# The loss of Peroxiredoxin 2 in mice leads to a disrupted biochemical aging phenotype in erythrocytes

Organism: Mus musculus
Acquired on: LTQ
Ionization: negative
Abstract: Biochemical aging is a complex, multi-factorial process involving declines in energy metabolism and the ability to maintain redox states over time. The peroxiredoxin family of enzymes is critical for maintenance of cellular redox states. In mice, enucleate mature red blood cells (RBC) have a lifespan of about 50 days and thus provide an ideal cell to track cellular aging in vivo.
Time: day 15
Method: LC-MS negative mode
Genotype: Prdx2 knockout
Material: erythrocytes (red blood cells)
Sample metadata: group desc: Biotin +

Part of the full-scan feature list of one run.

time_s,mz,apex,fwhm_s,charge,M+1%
339,687.2,1.5e4,3,1,37
339,367.1,1.5e4,2,-,-
339,395.4,1.4e4,5,-,-
339,476.4,1.4e4,3,-,-
339,407.4,1.3e4,4,-,-
339,223.2,1.2e4,3,-,-
339,847.1,1.0e4,3,-,-
339,358.4,7.9e3,7,-,-
339,864.3,5.8e3,3,-,-
339,904.5,5.2e3,2,-,-
339,434.5,4.0e3,3,-,-
339,226.3,1.1e4,2,-,-
339,818.5,7.7e3,4,-,-
339,324.3,6.8e3,4,-,-
339,419.6,6.5e3,2,-,-
339,428.5,6.4e3,4,-,-
339,871.3,6.2e3,5,-,-
339,368.4,5.4e3,10,-,-
339,266.2,4.6e3,4,-,-
340,747.5,1.6e4,5,-,-
340,845.5,1.4e4,3,-,-
340,136.1,1.4e4,38,-,-
340,746.5,1.2e4,5,-,-
340,722.9,1.0e4,4,-,-
340,617.5,8.1e3,3,-,-
340,903.1,7.4e3,2,-,-
340,668.6,6.2e3,5,-,-
340,224.3,6.1e3,4,-,-
340,819.9,4.5e3,5,-,-
340,460.0,4.5e3,2,-,-
340,109.1,1.4e4,11,-,-
340,372.3,1.2e4,6,-,-
340,805.3,1.2e4,3,-,-
340,373.8,1.1e4,4,-,-
340,889.5,1.0e4,3,-,-
340,357.6,8.2e3,3,-,-
340,288.4,8.0e3,2,-,-
340,618.3,7.8e3,4,-,-
340,695.8,7.0e3,4,-,-
340,869.6,6.6e3,3,-,-
340,708.0,6.0e3,4,-,-
340,815.8,4.1e3,2,-,-
340,701.3,3.2e3,5,-,-
340,392.7,1.5e4,9,-,-
340,222.2,1.2e4,8,-,-
340,418.5,1.1e4,4,-,-
340,680.9,9.3e3,4,-,-
340,160.1,6.9e3,5,-,-
340,386.4,6.7e3,2,-,-
340,247.2,5.6e3,13,-,-
340,821.5,5.6e3,6,-,-
340,563.7,5.1e3,4,-,-
341,441.6,1.5e4,3,-,-
341,548.3,1.3e4,2,-,-
341,328.3,1.3e4,2,-,-
341,808.1,1.1e4,3,1,40
341,300.3,9.6e3,6,-,-
341,374.2,9.5e3,3,-,-
341,458.9,9.3e3,3,-,-
341,461.6,7.3e3,4,-,-
341,520.6,6.6e3,4,-,-
341,906.1,5.0e3,8,-,-
341,156.2,3.8e3,4,-,-
341,736.7,2.8e3,2,-,-
341,513.2,1.1e4,4,-,-
341,807.1,7.7e3,3,-,-
341,619.6,7.7e3,6,-,-
341,667.5,6.9e3,4,-,-
341,658.6,6.7e3,6,-,-
341,263.3,6.5e3,4,-,-
341,539.5,6.2e3,3,-,-
341,829.8,5.4e3,4,-,-
341,504.9,5.1e3,3,-,-
341,594.8,4.2e3,5,-,-
341,710.2,3.7e3,6,-,-
342,357.1,1.1e4,9,-,-
342,884.7,7.6e3,2,-,-
342,743.6,7.0e3,11,-,-
342,366.4,6.6e3,6,-,-
342,596.3,6.1e3,6,-,-
342,816.6,5.5e3,6,-,-
342,469.3,1.6e4,2,-,-
342,343.2,1.4e4,4,-,-
342,527.5,1.2e4,4,-,-
342,848.2,1.2e4,5,-,-
342,818.9,9.6e3,2,-,-
342,431.4,9.1e3,8,-,-
342,114.2,8.7e3,5,-,-
342,635.7,7.5e3,9,-,-
342,456.5,6.9e3,5,-,-
342,275.0,6.4e3,2,-,-
342,337.5,5.3e3,4,-,-
342,307.5,4.6e3,2,-,-
342,534.5,3.2e3,2,-,-
342,315.4,1.2e4,4,-,-
342,804.0,1.2e4,5,-,-
342,846.5,8.1e3,9,-,-
342,341.4,6.6e3,7,-,-
342,580.5,6.5e3,3,-,-
342,669.4,4.9e3,4,-,-
342,591.9,4.8e3,6,-,-
342,523.5,4.3e3,2,-,-
342,545.5,4.2e3,7,-,-
342,724.0,3.3e3,4,-,-
343,888.2,1.5e4,8,-,-
343,369.3,9.0e3,6,-,-
343,415.1,8.5e3,2,-,-
343,507.2,8.4e3,6,-,-
343,483.4,7.0e3,2,-,-
343,840.5,6.4e3,8,-,-
343,414.1,6.1e3,7,-,-
343,653.9,4.6e3,4,-,-
343,248.3,1.2e4,3,-,-
343,400.9,1.1e4,4,-,-
343,402.3,9.6e3,4,-,-
343,709.2,9.6e3,6,-,-
343,808.0,8.8e3,3,-,-
343,471.3,8.8e3,3,-,-
343,666.8,8.5e3,9,-,-
343,464.6,7.8e3,5,-,-
343,394.4,7.8e3,4,-,-
343,884.0,7.0e3,2,-,-
343,909.5,6.6e3,7,-,-
343,703.7,6.1e3,4,-,-
343,238.2,6.0e3,9,-,-
343,642.5,5.9e3,4,-,-
343,896.0,5.3e3,4,-,-
343,216.2,4.3e3,6,-,-
343,706.2,4.0e3,3,-,-
343,904.0,3.2e3,5,-,-
344,356.1,1.1e4,2,-,-
344,637.0,7.9e3,5,-,-
344,323.2,7.6e3,7,-,-
344,538.5,7.5e3,4,-,-
344,235.2,6.4e3,9,-,-
344,386.1,5.8e3,5,-,-
344,795.8,5.7e3,3,-,-
344,370.4,5.6e3,7,-,-
344,466.0,4.9e3,4,-,-
344,485.3,4.3e3,9,-,-
344,268.3,6.2e3,3,-,-
344,579.6,4.4e3,3,-,-
344,419.5,1.3e4,3,-,-
344,877.5,1.2e4,5,-,-
344,313.3,1.2e4,6,-,-
344,340.5,9.5e3,5,-,-
344,352.5,7.6e3,8,-,-
344,292.5,7.1e3,4,-,-
344,828.4,6.9e3,6,-,-
344,817.6,5.7e3,3,-,-
344,433.5,5.0e3,7,-,-
344,449.4,4.5e3,8,-,-
344,598.3,3.3e3,4,-,-
345,132.2,1.1e4,18,-,-
345,819.4,6.9e3,4,-,-
345,778.8,6.2e3,6,-,-
345,296.4,5.7e3,8,-,-
345,688.1,5.6e3,3,-,-
345,273.1,5.1e3,7,-,-
345,678.3,5.0e3,3,-,-
345,484.4,4.0e3,4,-,-
345,670.2,3.2e3,3,-,-
345,452.4,1.5e4,2,-,-
345,436.5,1.4e4,2,-,-
345,691.6,1.3e4,10,-,-
345,181.2,1.1e4,6,-,-
345,442.6,9.8e3,9,-,-
345,511.7,8.8e3,2,-,-
345,688.6,8.7e3,2,-,-
345,437.4,8.5e3,3,1,42
345,463.5,7.6e3,4,-,-
345,111.2,7.4e3,4,-,-
345,820.4,7.3e3,5,-,-
345,237.2,6.6e3,7,-,-
345,704.9,6.4e3,5,-,-
345,651.7,6.3e3,6,-,-
345,777.5,5.6e3,11,-,-
345,748.7,4.6e3,3,-,-
345,814.5,3.4e3,5,-,-
346,303.4,1.2e4,13,-,-
346,681.7,1.0e4,4,-,-
346,580.0,9.6e3,4,-,-
346,360.4,5.9e3,10,-,-
346,745.5,5.5e3,4,-,-
346,268.6,1.2e4,3,-,-
346,593.8,1.1e4,2,-,-
346,885.1,1.1e4,9,-,-
346,180.1,9.9e3,21,-,-
346,506.8,9.4e3,6,-,-
346,723.5,7.4e3,7,-,-
346,202.3,5.5e3,12,-,-
346,522.7,5.1e3,2,-,-
346,624.6,3.5e3,5,-,-
346,558.3,3.5e3,4,-,-
346,372.5,1.5e4,4,-,-
346,505.8,1.2e4,14,-,-
346,664.8,9.6e3,6,-,-
346,606.7,8.5e3,9,-,-
346,679.0,7.7e3,7,-,-
346,130.2,6.9e3,5,-,-
